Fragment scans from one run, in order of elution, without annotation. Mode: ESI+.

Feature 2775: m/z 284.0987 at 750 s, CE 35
152.046 100

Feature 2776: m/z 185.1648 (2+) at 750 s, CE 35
176.472 100
167.702 19
203.304 11
149.164 5
121.241 4
177.276 2
107.204 1

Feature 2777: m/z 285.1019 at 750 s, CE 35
153.086 100
152.109 83
267.252 1

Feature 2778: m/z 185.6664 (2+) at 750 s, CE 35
176.517 100
167.824 15
203.324 10
177.264 10
121.164 6
149.103 5
296.333 1

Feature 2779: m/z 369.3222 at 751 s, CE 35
295.229 100
129.160 27
351.316 24
224.198 22
352.402 13
112.151 13
203.219 4
312.390 2
241.208 1

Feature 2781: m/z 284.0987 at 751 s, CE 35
152.034 100

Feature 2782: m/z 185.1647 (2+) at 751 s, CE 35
176.501 100
167.704 14
203.250 9
121.191 6
149.177 5
162.262 1
177.453 1

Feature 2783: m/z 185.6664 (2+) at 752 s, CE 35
176.509 100
167.805 15
177.217 11
203.231 10
121.262 5
149.113 5
204.291 1

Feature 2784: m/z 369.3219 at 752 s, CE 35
295.249 100
224.227 31
351.305 23
352.395 13
223.241 12
241.141 1

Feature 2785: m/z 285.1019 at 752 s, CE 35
153.114 100
152.137 92
267.134 6
169.211 3
197.047 2
239.171 1
223.046 1
248.985 1
273.027 1
243.215 1

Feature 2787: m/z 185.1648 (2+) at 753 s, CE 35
176.433 100
167.690 15
203.248 11
149.136 6
121.200 5
177.148 1

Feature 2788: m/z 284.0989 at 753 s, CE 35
152.090 100
266.725 2

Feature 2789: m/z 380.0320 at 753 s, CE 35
311.941 100

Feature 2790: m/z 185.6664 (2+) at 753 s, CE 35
176.460 100
167.804 15
177.222 13
203.269 9
149.113 5
121.095 5

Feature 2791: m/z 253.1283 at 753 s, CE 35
163.017 100
235.094 48
145.023 35
199.035 25
217.029 24
127.138 16
208.189 16
91.042 13
207.102 12
236.082 11
229.744 10
168.975 10
197.077 9
157.007 8

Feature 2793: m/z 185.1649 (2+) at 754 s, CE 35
176.477 100
167.676 11
203.250 9
121.212 6
149.127 5

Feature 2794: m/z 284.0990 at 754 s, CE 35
152.076 100
266.880 1

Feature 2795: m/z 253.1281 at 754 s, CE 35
163.015 100
235.095 73
145.027 47
208.229 30
85.084 16
127.050 16
229.747 14
199.071 14
244.091 14
236.171 14
169.028 13
217.198 12
157.070 9
97.037 8

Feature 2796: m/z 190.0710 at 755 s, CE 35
172.012 100
154.069 41
87.244 2
86.150 2

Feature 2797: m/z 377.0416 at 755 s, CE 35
308.967 100
307.956 32
359.258 1

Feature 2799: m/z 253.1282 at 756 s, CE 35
163.028 100
145.075 37
235.078 30
216.944 26
199.090 26
127.110 18
208.087 16
207.036 12
169.133 12
135.998 11
91.046 11
244.055 8
236.179 8
157.050 5

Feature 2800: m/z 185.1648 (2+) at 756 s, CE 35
176.470 100
167.633 12
203.318 9
121.132 5
149.091 5

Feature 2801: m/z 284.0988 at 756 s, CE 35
152.085 100
266.916 5

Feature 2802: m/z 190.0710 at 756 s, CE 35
172.067 100
154.048 42

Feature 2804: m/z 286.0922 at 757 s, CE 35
124.075 100
250.074 68
268.134 50
106.084 5
109.114 5
127.115 4
232.024 1
196.068 1

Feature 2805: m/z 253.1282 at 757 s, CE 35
163.092 100
145.103 40
235.179 40
217.025 28
199.087 24
208.099 24
127.122 20
243.995 19
169.009 15
207.024 14
90.963 13
236.229 11
157.190 9
246.767 9

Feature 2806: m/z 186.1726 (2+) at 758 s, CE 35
177.310 100
168.632 18
203.205 1

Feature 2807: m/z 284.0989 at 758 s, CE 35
152.052 100
266.827 8
266.149 3
275.052 2
105.095 2

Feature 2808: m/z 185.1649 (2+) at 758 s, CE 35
176.487 100
167.653 12
203.229 10
149.146 7
121.241 5
168.256 1

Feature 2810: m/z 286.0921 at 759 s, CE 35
124.051 100
250.101 72
268.071 50
127.057 5
109.125 4
196.142 2
99.092 1
97.020 1
232.158 1

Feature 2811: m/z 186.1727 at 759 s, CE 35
149.972 100
149.035 45
133.104 31
151.090 30
162.803 22
82.088 12
107.077 11
129.097 8
124.990 7
119.151 6
122.118 5
90.930 5
75.031 5
169.939 4

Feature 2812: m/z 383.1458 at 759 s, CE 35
222.078 100
366.102 15
205.143 10
204.241 5
264.201 4
133.138 2
348.113 2
263.114 1

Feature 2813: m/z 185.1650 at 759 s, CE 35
162.198 100
125.115 63
156.202 37
138.942 36
93.012 30
140.895 26
118.952 25
155.069 14
95.108 13
142.065 13
148.047 7
86.115 5
69.088 5
67.052 5

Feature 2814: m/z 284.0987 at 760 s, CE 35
152.128 100
266.914 27
266.119 6
105.080 6
265.306 1
275.240 1
246.257 1

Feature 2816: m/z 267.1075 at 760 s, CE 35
258.281 100
249.201 65
105.100 34
239.043 30
251.271 25
203.076 20
240.145 19
204.027 18
163.161 15
231.140 13
175.164 13
249.962 11
232.188 11
145.013 11

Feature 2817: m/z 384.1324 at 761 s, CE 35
222.068 100
366.117 13
205.095 12
204.031 3
264.240 2
348.125 2
133.141 2
333.326 2

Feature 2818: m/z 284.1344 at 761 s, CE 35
152.067 100
266.911 38
105.053 16
266.153 11
238.988 2
241.851 2
222.952 2
86.040 2
180.077 2
87.114 2
246.159 2
239.941 2
248.930 2
199.138 1

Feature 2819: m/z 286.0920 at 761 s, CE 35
124.056 100
250.090 79
268.033 57
106.110 5
127.115 5
109.075 4
97.045 2
232.037 2
197.192 2
243.215 1
196.134 1
234.143 1
152.140 1
243.947 1

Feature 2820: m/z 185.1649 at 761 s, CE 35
149.135 100
125.129 6
115.138 3
159.192 2
58.057 2
163.172 2
93.084 2
138.868 2
55.981 1
154.997 1
81.080 1

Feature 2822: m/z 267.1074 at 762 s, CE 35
249.217 100
258.164 77
202.876 34
238.922 30
239.900 21
105.026 20
221.113 17
204.206 15
217.193 14
237.058 12
211.191 11
184.822 11
230.848 11
246.150 10

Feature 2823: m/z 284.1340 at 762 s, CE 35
152.057 100
105.121 11
239.210 3
86.031 2
87.116 2
275.850 1
240.045 1
172.148 1
246.046 1

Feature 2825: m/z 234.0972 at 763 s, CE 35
198.181 100
188.137 29
216.003 16
104.126 3
170.176 2
134.162 1
225.053 1

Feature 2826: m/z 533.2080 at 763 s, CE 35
384.930 100
478.819 55
353.282 44
520.531 43
487.289 41
316.287 39
515.241 31
524.605 25
514.556 23
388.444 23
466.299 21
512.058 21
480.810 21
462.435 21

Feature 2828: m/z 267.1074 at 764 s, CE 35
258.103 100
249.105 72
250.051 31
104.992 31
238.873 24
207.161 17
203.130 16
258.907 16
153.149 16
221.184 15
239.977 11
225.261 11
251.060 10
95.127 10

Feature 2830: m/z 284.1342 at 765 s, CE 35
152.083 100
266.837 22
105.109 9
266.170 5
239.953 3
275.767 3
241.901 2
248.263 2
86.087 2
275.131 2
277.769 2
172.046 1
200.041 1
238.143 1

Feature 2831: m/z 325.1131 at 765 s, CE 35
268.119 100
269.190 47
163.019 5
145.083 4
212.092 4
289.060 4
307.057 3
315.886 3
271.008 3
253.209 2
127.148 2
213.156 2
307.948 2
281.871 1

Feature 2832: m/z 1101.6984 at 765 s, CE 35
666.371 100
665.251 77
1084.570 49
648.219 43
1044.387 24
647.213 22
486.179 19
485.208 16
608.493 11
893.306 8
834.742 8
598.374 7
892.137 7
971.493 7

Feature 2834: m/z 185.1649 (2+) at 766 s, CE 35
176.442 100
167.729 11
203.320 9
149.139 6
121.223 5

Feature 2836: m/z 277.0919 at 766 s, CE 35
259.215 100
235.251 83
115.056 54
248.988 36
267.921 22
231.059 19
232.010 15
270.902 14
177.159 10
238.947 8
152.121 8
191.058 7
175.225 7
233.173 6

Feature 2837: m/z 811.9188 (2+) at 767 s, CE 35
737.477 100
680.958 30
736.688 25
680.227 24
788.781 17
723.246 13
1166.515 13
1165.513 12
666.951 12
794.140 11
1223.465 6
1066.490 5
666.076 5
728.165 5

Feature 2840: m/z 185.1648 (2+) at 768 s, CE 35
176.456 100
167.700 11
203.265 9
121.132 6
149.137 5
107.189 1

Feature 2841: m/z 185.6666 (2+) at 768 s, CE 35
176.468 100
167.611 9
203.230 9
177.208 8
121.150 6
149.099 5
168.289 2
107.196 1
204.258 1

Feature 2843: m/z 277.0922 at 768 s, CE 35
235.289 100
249.156 96
259.100 57
115.149 56
232.117 47
187.031 40
267.780 39
206.113 38
231.105 23
247.911 19
191.155 18
205.095 17
253.984 15
207.087 12

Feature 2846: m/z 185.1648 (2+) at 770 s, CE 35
176.473 100
167.661 11
203.249 10
149.179 7
121.238 5
107.179 1
296.468 1

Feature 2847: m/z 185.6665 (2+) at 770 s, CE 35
176.490 100
167.758 12
203.184 11
177.214 8
149.148 8
121.223 7
204.209 1
107.173 1

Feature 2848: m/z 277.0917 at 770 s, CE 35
235.218 100
249.137 71
259.102 66
115.060 52
187.197 38
232.246 27
231.004 26
177.177 24
176.051 15
206.151 14
267.727 10
204.947 10
242.191 10
199.043 10

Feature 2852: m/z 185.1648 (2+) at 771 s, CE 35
176.472 100
203.243 11
149.175 11
167.766 10
121.140 7
296.300 2
245.304 2
125.134 1

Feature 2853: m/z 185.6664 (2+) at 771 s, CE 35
176.527 100
149.213 13
177.241 12
167.745 11
203.277 9
121.221 7
245.224 1
296.294 1
204.304 1
125.178 1

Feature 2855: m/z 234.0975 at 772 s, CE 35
198.058 100
86.083 69
188.180 26
215.988 14
104.097 4
170.085 1

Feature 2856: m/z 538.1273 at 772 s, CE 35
333.998 100
409.020 64
306.030 12
520.081 11
231.068 8
317.047 6
391.078 1
463.196 1

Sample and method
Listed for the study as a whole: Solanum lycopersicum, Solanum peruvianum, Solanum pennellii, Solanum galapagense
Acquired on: LTQ-FT (Thermo Fisher Scientific)
Sample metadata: cultivar: LA0716; tissue: fruit; organism: Solanum pennellii
Project: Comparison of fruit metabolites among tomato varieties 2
